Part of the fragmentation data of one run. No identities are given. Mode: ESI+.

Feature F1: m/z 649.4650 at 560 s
strong (>30%): 213.0764 647.4489 649.4642
medium (5-30%): 149.0654 167.0718 195.0666 214.0824 305.1713 423.1943 477.3215 535.3224 537.3379 589.4415 590.4481

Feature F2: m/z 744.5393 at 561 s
strong (>30%): 744.5377
medium (5-30%): 262.1441 264.2666 308.1488 309.1501 572.3921 632.4134 684.5118 685.5227 742.5291
weak (<5%): 290.1380 305.1723 306.1342 460.2628

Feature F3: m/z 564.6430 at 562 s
strong (>30%): 564.6425
medium (5-30%): 276.2682
weak (<5%): 108.0854 259.2437 272.2561 277.2691 282.2781 284.3279 294.2770 312.3587 338.3070 368.3163 548.5726 562.6261

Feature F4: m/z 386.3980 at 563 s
strong (>30%): 282.3147 284.3304 300.3250
medium (5-30%): 283.3199 285.3359 301.3282 323.3309 338.3820 368.3855 369.3909
weak (<5%): 286.3446 339.3810 384.3635 386.4032

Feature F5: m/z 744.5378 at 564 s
strong (>30%): 744.5380
medium (5-30%): 244.1343 251.0909 308.1479 572.3943 632.4117 684.5174 685.5109 742.5240
weak (<5%): 262.1454 326.1598 331.1868 633.4137 682.5054

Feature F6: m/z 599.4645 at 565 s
strong (>30%): 317.2078 599.4669
medium (5-30%): 299.1956 300.2786 309.2798 318.2101 597.4786
weak (<5%): 282.3239 286.1459 302.2079 311.3324 319.2077 499.3860 597.5148

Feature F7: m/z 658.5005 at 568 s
strong (>30%): 546.3746 658.5012
medium (5-30%): 434.2490 547.3765 656.4843
weak (<5%): 317.2013 322.1248 371.2398 416.2397 432.2269 435.2509 544.3562 548.3885 599.4628

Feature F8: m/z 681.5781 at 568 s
strong (>30%): 264.1221 282.1313
medium (5-30%): 107.0543 134.0938 163.1162 190.1221 192.1385 218.1189 236.1289 283.1327 551.3467 678.4683 679.4045 679.4489

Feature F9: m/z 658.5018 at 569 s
strong (>30%): 658.5007
medium (5-30%): 434.2515 546.3746 547.3780
weak (<5%): 225.0774 322.1262 343.2212 416.2400 435.2529 544.3697 548.3758 549.3887 625.4745 656.4908

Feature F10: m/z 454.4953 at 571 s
strong (>30%): 300.3253
medium (5-30%): 301.3290 452.5176
weak (<5%): 282.3149

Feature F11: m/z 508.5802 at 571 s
strong (>30%): 508.5791
medium (5-30%): 356.3868
weak (<5%): 256.2647 256.2984 257.2638 257.3094 282.3122 284.3289 338.3759 340.3960 357.3924 397.3844 506.5622

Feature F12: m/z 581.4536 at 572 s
strong (>30%): 301.2108 578.6309 579.6611
medium (5-30%): 268.3021 282.2746 296.3333 300.3171 302.2195 303.2302 304.2286 324.3590 352.4031 562.6213 579.6292

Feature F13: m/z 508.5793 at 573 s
strong (>30%): 508.5794
medium (5-30%): 356.3870
weak (<5%): 254.2858 256.2633 256.2977 257.2711 282.3134 284.2992 284.3317 338.3781 340.3924 357.3910 396.3838 506.5631

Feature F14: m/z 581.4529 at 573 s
strong (>30%): 301.2130 303.2284 578.6528
medium (5-30%): 264.2718 268.3003 279.2321 282.2783 296.3354 300.2790 300.3249 302.2164 304.2271 324.3606 579.6356

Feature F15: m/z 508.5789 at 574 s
strong (>30%): 508.5793
medium (5-30%): 356.3884
weak (<5%): 256.2627 256.3018 284.2964 284.3317 285.3425 338.3769 340.3887 350.3755 357.3901 396.3757 506.5787

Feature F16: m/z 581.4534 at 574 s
strong (>30%): 301.2122 303.2268 438.3887 578.6311 579.6299 579.6588
medium (5-30%): 252.2678 264.2673 282.2800 296.3278 300.2876 352.3926 439.3908 578.5171

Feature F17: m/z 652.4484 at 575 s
strong (>30%): 439.2051 495.2644 496.2635 551.3281
medium (5-30%): 327.0810 383.1379 384.1383 440.2141 552.3268 607.3890 608.3953 649.7456
weak (<5%): 497.2767 553.3346

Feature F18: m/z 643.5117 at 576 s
strong (>30%): 177.0903 193.1212 337.2331
medium (5-30%): 178.0896 179.1044 331.1947 338.2356 497.3767
weak (<5%): 194.1232 209.1569 325.2065 353.2631 355.2385 498.3745

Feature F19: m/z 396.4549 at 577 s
strong (>30%): 396.4550
medium (5-30%): 310.3456 311.3495 394.4061
weak (<5%): 144.1768 272.3023 282.3204 284.3291 296.3280 312.3533 323.3309 328.3535 340.3968 354.3737

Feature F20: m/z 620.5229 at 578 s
strong (>30%): 477.9879 540.0078 558.0171
medium (5-30%): 289.9419 331.9546 351.9579 373.9638 378.4120 393.9709 413.9749 415.9745 455.9850 475.9926 541.0067

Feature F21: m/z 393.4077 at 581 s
strong (>30%): 95.0922 144.1745 145.0602 148.1278 177.0897 205.0876 264.1577 282.3266 284.3311 310.3398 322.3154 354.3663 378.4434 393.4090

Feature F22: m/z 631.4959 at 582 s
strong (>30%): 474.3127 530.3756 586.4373
medium (5-30%): 418.2488 419.2493 475.3149 531.3791 587.4377
weak (<5%): 324.2115 362.1859 476.3250 532.3815 588.4413

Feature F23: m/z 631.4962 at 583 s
strong (>30%): 474.3103 475.3076 530.3738 586.4437
medium (5-30%): 124.0895 418.2496 419.2608 476.3172 530.3148 531.3766 532.3817 587.4500
weak (<5%): 284.3022 589.4453

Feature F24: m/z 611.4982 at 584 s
strong (>30%): 116.0746 128.0739 130.0894 156.0677 241.1543 287.1603
medium (5-30%): 227.1421 288.1631 297.3334 452.4105 608.6707 609.4322 609.6720 611.5053

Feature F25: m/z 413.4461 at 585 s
strong (>30%): 394.4388 395.4419
medium (5-30%): 100.1165 353.3977 368.3842 369.3952 370.3927 396.4473
weak (<5%): 295.3013 296.3352 324.3239 352.3906 354.4038 411.4417

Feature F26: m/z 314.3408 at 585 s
strong (>30%): 282.3173
medium (5-30%): 114.1327 226.2523 244.2616 268.2982 283.3185 312.3237 314.3387
weak (<5%): 160.0724 160.1759 188.2041 198.2238 212.2417 284.3208

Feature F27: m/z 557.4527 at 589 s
strong (>30%): 557.4542
weak (<5%): 108.0935 151.0807 151.1189 156.1474 219.1736 276.2316 356.3841 415.3743 538.4681 539.4603 540.4633 554.6179 555.6188

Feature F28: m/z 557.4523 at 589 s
strong (>30%): 557.4564
weak (<5%): 206.1928 219.1781 255.2149 261.2338 296.3308 297.3428 298.3484 513.4021 536.5997 538.4630 539.4690 554.4786 554.5692

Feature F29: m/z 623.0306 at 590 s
strong (>30%): 477.9891 540.0056 558.0184 623.0329
medium (5-30%): 300.3245 331.9513 351.9601 393.9697 413.9742 415.9760 455.9888 475.9942 541.0104 620.7051

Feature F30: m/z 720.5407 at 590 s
strong (>30%): 496.2903 608.4207 720.5399
medium (5-30%): 234.1475 260.1334 278.1389 324.1483 390.2625 454.2911 495.2704 497.2987 511.2564 609.4324 623.3762

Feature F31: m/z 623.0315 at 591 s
strong (>30%): 477.9914 540.0054 558.0154 623.0311
medium (5-30%): 300.2906 300.3265 351.9559 393.9699 413.9737 415.9731 455.9847 475.9926 541.0085 620.7070

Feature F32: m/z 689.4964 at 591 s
strong (>30%): 689.4978
medium (5-30%): 465.2434 577.3661 578.3703 686.4583
weak (<5%): 149.0595 167.1032 201.1654 223.1031 466.2442 521.3063 579.3911 633.4282 687.4410

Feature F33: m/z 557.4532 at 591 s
strong (>30%): 557.4542
medium (5-30%): 135.1237 149.0597 168.1795 177.0825 191.1042 219.1782 238.1641 285.3011 297.3436 312.2895 538.4664 554.4965 554.6031

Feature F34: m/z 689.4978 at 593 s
strong (>30%): 577.3687 579.3864 689.4963
medium (5-30%): 197.0823 241.0703 307.2686 465.2444 467.2537 578.3730 580.3965 686.4413 687.4510
weak (<5%): 169.0524 468.2626

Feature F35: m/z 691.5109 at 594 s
strong (>30%): 691.5114
medium (5-30%): 467.2601 577.3707 579.3888 580.3879 689.4951
weak (<5%): 169.0482 241.0700 355.1418 465.2482 466.2641 578.3735 581.4009 635.4406

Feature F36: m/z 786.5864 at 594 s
strong (>30%): 786.5876
medium (5-30%): 124.0948 184.0767 674.4554 675.4626 784.5705
weak (<5%): 125.0927 495.2705 511.3576 551.3228 562.3293 568.4274 616.5327 676.4749

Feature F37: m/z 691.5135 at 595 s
strong (>30%): 689.4985 691.5124
medium (5-30%): 465.2456 577.3716 578.3770 579.3885 580.3842
weak (<5%): 123.1223 291.1162 467.2587 551.4249 577.3060 623.5333 689.5952

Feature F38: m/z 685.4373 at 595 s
strong (>30%): 616.5294 685.4357
medium (5-30%): 197.0810 221.0446 223.0589 241.0728 307.2619 577.3778 617.5312 629.3744
weak (<5%): 179.0371 179.0735 465.2371 618.5310

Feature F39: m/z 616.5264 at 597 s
strong (>30%): 616.5280
medium (5-30%): 301.2108 324.2041
weak (<5%): 165.0945 195.1168 255.0732 268.2516 281.2511 313.1578 323.2000 323.3309 326.1337 613.5526 614.5242

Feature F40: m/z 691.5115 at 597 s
strong (>30%): 577.3700 689.4965 691.5101
medium (5-30%): 465.2490 466.2437 467.2714 578.3760 579.3868
weak (<5%): 195.0925 353.1258 535.2949 580.3847 647.4164 689.4178

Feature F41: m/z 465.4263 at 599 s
strong (>30%): 465.4267
weak (<5%): 123.1187 207.0980 230.2562 257.9817 272.3011 282.3147 297.2374 300.3302 336.3192 356.3946 450.4719 463.2044 463.2760

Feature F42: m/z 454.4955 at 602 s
strong (>30%): 300.3256 452.5206
medium (5-30%): 282.3137 301.3316
weak (<5%): 155.1035 167.1097 283.3179 302.3288 336.3596 338.3777 356.3864 400.4165 452.3560 452.4163

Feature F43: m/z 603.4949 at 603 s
strong (>30%): 603.4944
weak (<5%): 123.0429 125.0871 132.0600 169.1656 193.2039 267.2666 320.1799 323.2013 326.3813 402.9519 434.2567 600.5319 601.5241

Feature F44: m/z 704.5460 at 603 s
strong (>30%): 190.1232 286.1430 304.1534 322.1649 350.1552 434.2902 462.2833 639.4940
medium (5-30%): 245.1166 276.1622 323.1671 549.3085 605.3726 704.5415

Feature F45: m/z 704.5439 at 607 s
strong (>30%): 286.1437 304.1530 322.1637 350.1570 434.2864 462.2809
medium (5-30%): 190.1255 245.1178 276.1612 287.1462 323.1676 351.1626 435.2908 463.2876

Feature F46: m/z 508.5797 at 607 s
strong (>30%): 508.5789
medium (5-30%): 356.3859
weak (<5%): 256.3001 257.3037 284.3318 338.3787 340.3887 357.3889 469.3637 506.5522

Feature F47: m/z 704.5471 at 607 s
strong (>30%): 190.1246 286.1448 304.1534 322.1624 350.1591 434.2881 462.2838
medium (5-30%): 245.1184 263.1267 276.1566 287.1488 323.1680 351.1608 592.4179

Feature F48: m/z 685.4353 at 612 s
strong (>30%): 685.4348
weak (<5%): 496.2722

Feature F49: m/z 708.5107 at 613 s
strong (>30%): 495.2649 551.3276 552.3307 607.3903 608.3940 663.4528
medium (5-30%): 439.2020 496.2679 553.3342 609.3976 664.4561 665.4588
weak (<5%): 440.2065 497.2729

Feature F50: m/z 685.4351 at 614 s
strong (>30%): 685.4349

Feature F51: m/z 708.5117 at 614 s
strong (>30%): 495.2640 551.3266 552.3298 607.3900 608.3932 663.4531
medium (5-30%): 439.2011 496.2668 497.2703 553.3318 609.3944 664.4554 665.4579
weak (<5%): 440.2086

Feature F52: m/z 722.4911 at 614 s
strong (>30%): 495.2644 551.3292 607.3913 685.4352
medium (5-30%): 439.2014 496.2668 552.3298 608.3947 663.4543 664.4570 686.4330
weak (<5%): 440.2062 497.2714 609.3948

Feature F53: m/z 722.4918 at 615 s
strong (>30%): 495.2643 551.3278 607.3900 685.4355
medium (5-30%): 439.2015 496.2679 552.3315 553.3349 608.3936 663.4547 664.4584 686.4384
weak (<5%): 440.2034 609.3993

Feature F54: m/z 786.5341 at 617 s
strong (>30%): 124.0910
medium (5-30%): 123.0974 125.0884 495.2655 551.3293 552.3320 607.3901 663.4565
weak (<5%): 122.0993 184.0762 439.2044 496.2708 608.3898 664.4529

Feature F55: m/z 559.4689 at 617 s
strong (>30%): 559.4688
weak (<5%): 123.0402 179.0688 185.9374 203.1506 282.2817 283.2634 300.2865 306.2801

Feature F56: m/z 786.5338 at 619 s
strong (>30%): 124.0910
medium (5-30%): 123.0965 125.0874 495.2664 551.3269 607.3867 608.3912 663.4507
weak (<5%): 496.2684 552.3268 664.4560

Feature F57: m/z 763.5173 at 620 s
strong (>30%): 101.0767 102.1333
medium (5-30%): 98.0785 102.0800 607.3895
weak (<5%): 96.0904 100.1154 103.1373 153.0944 195.1003 339.1845 495.2293 551.3257 663.4398

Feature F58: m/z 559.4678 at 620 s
strong (>30%): 559.4668
weak (<5%): 151.1201 243.1383 275.1268 282.2765 306.2820 363.1745 431.2389 557.4410

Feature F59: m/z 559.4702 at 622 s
strong (>30%): 559.4705
weak (<5%): 117.9382 121.0716 137.1390 179.0727 223.1419 279.1359 300.0744 303.1644 312.3699 328.3533 391.2990 416.3793 540.6033

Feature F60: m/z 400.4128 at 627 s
strong (>30%): 282.3186 344.3499
medium (5-30%): 203.0697 268.2913 283.3165 284.3297 300.3222 300.3673 301.3242 310.3400 314.3468 341.3631 345.3630 398.4647

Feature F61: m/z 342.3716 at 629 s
strong (>30%): 254.2852 340.3922
medium (5-30%): 255.2893 272.2952 282.3155
weak (<5%): 240.2718 256.3040 273.2974 342.3748

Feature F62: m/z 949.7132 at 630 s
strong (>30%): 949.7095
medium (5-30%): 335.2148 489.2839 637.4786 653.4724 669.4720 779.5943 781.5673 837.6222 861.6196 862.6347 931.6984 932.7066 947.7091

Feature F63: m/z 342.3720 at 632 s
strong (>30%): 254.2847 272.2944 340.3942
medium (5-30%): 255.2851 256.2990 273.2964 282.3154 310.3495 342.3732
weak (<5%): 142.1606 156.1771 170.1908 226.2555 240.2705

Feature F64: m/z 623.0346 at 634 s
strong (>30%): 300.3272 455.9809 477.9876 540.0057 558.0155 620.7094 623.0288
medium (5-30%): 269.9354 351.9615 393.9721 413.9777 415.9813 475.9962 541.0097

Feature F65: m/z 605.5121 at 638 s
strong (>30%): 605.5109
weak (<5%): 282.3138 283.2634 284.3353 296.3274 311.2862 323.3330 328.3504 340.3967 352.3936 356.3977 437.3151 590.6563 603.4542

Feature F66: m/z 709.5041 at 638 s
strong (>30%): 439.1996 495.2677 496.2754 551.3265 552.3306 607.3847 608.3926 641.5041 642.5206 663.4543 664.4563
medium (5-30%): 440.2007 553.3286 643.5270

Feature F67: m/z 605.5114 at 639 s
strong (>30%): 605.5114
weak (<5%): 267.2669 270.3132 284.3303 296.3296 310.2900 323.3365 356.3954

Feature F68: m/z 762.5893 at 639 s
strong (>30%): 650.4515 762.5891
medium (5-30%): 102.1330 270.1075 306.1370 334.1207 362.1999 372.2544 418.2566 492.3357 496.3561 520.3328 538.3492 539.3452

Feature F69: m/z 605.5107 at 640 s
strong (>30%): 605.5116
weak (<5%): 267.2759 296.3246 310.2827 323.3333 328.3612 437.3169

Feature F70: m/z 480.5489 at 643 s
strong (>30%): 480.5476
medium (5-30%): 282.3171
weak (<5%): 107.0904 157.1407 256.3006 281.0551 284.3202 295.1604 312.3229 357.3834 371.3308 376.2361 394.4294 478.5260

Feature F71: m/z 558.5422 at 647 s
strong (>30%): 125.1014 133.0888 147.0852 164.0809 184.1746 219.1780 229.1514 283.2602 309.2735 310.2950 333.2077 341.3842 457.3078 540.5444

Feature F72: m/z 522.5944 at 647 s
strong (>30%): 522.5944
medium (5-30%): 239.2362 268.2731 268.3016 269.3036 272.2914 282.3091 296.3299 297.3328 328.3584 329.3588 352.3647 370.3799 520.5782

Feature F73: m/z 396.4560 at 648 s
strong (>30%): 396.4548
medium (5-30%): 107.0936 116.1440 144.1769 155.0128 174.0958 174.9913 219.0388 282.3226 355.2656 378.0211 394.4422
weak (<5%): 144.1607 156.0363

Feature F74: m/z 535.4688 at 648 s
strong (>30%): 535.4683
medium (5-30%): 284.3309
weak (<5%): 282.2796 282.3135 285.3305 300.3260

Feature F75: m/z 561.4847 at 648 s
strong (>30%): 561.4833
weak (<5%): 282.2791 283.2659 284.2962 284.3295 312.3555 393.2977 559.4164 559.5208

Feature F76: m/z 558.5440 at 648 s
strong (>30%): 309.2791
medium (5-30%): 109.1083 121.1077 125.0247 135.1228 182.1163 202.1572 203.1422 265.2531 283.2660 284.2712 309.2228 310.2715 311.2878

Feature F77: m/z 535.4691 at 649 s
strong (>30%): 535.4697
medium (5-30%): 284.3313
weak (<5%): 282.2807 285.3336 300.3246

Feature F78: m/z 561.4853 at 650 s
strong (>30%): 561.4841
weak (<5%): 284.3263 312.3629 559.4211 559.5196

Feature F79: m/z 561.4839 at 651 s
strong (>30%): 561.4841
weak (<5%): 284.3362 312.3619 559.5150

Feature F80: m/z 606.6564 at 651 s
strong (>30%): 606.6525
medium (5-30%): 267.2677 284.3307 296.3284 328.3551 352.3957
weak (<5%): 195.0880 282.2878 329.3625 356.3849 357.1995 535.4619 590.6451 604.6425

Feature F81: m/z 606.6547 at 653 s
strong (>30%): 606.6581
medium (5-30%): 267.2689 284.3285 296.3316 323.3321 328.3563 340.3978 352.3975 353.3966 590.6526 604.6219
weak (<5%): 209.0406 283.3122 590.6099

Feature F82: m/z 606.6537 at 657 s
strong (>30%): 606.6526
medium (5-30%): 267.2687 282.3163 283.3125 296.3280 323.3198 328.3563 340.3918 352.3946
weak (<5%): 99.0802 112.1176 268.2605 300.3282 604.6678

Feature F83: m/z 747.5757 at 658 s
strong (>30%): 747.5750
medium (5-30%): 635.4562 636.4565 745.5630
weak (<5%): 132.0822 175.0748 219.0358 327.2241 463.2835 521.3055 523.3212 633.4305 634.4356 745.4871

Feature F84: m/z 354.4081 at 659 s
strong (>30%): 300.3246 354.4075
weak (<5%): 282.3151 301.3293

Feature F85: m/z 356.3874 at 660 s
strong (>30%): 300.3258 354.4081
medium (5-30%): 282.3152 301.3286
weak (<5%): 283.3195 310.3448

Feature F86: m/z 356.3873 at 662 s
strong (>30%): 300.3258 354.4086
medium (5-30%): 282.3150 301.3287
weak (<5%): 283.3200

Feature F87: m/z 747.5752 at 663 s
strong (>30%): 747.5760
medium (5-30%): 523.3206 633.4325 635.4559 636.4633 745.5569
weak (<5%): 137.0662 152.0819 196.0693 222.9676 270.2854 300.3245 521.3072 684.5277

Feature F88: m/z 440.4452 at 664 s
strong (>30%): 338.3765 340.3926 356.3862 438.4683
medium (5-30%): 282.3148 300.3285 312.3589 328.3015 328.3577 341.4019 353.4106 354.3712 424.4606 440.4452

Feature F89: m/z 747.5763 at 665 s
strong (>30%): 745.5585 747.5761
medium (5-30%): 181.0855 392.1892 394.1942 521.3140 522.3053 523.3451 633.3617 633.4391 634.4448 635.4570 636.4476 726.7973

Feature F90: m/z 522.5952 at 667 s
strong (>30%): 522.5953
medium (5-30%): 194.1182 268.3015 271.3181 282.3123 284.3303 296.3307 310.3484 328.3554 507.5553 520.5781
weak (<5%): 267.2658 356.3907 506.5742

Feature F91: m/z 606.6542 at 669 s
strong (>30%): 606.6573
medium (5-30%): 267.2678 296.3249 297.3384 300.3236 328.3523 329.3596 352.4012 370.3652 590.6656
weak (<5%): 282.3120 352.3564 454.4884 604.6561

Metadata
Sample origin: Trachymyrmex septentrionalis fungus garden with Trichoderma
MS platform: impact
Study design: Extracts of Trachymyrmex septentrionalis fungus garden and ants (adults, and treated groups) colonized or treated with three Trichoderma strains, compared with PBS control. The design aims to profile metabolites produced by Trichoderma in fungus gardens.
Treatment: Trichoderma sp. JKS1884
Material: fungus garden
Extract: dichloromethane-methanol 2:1
Project: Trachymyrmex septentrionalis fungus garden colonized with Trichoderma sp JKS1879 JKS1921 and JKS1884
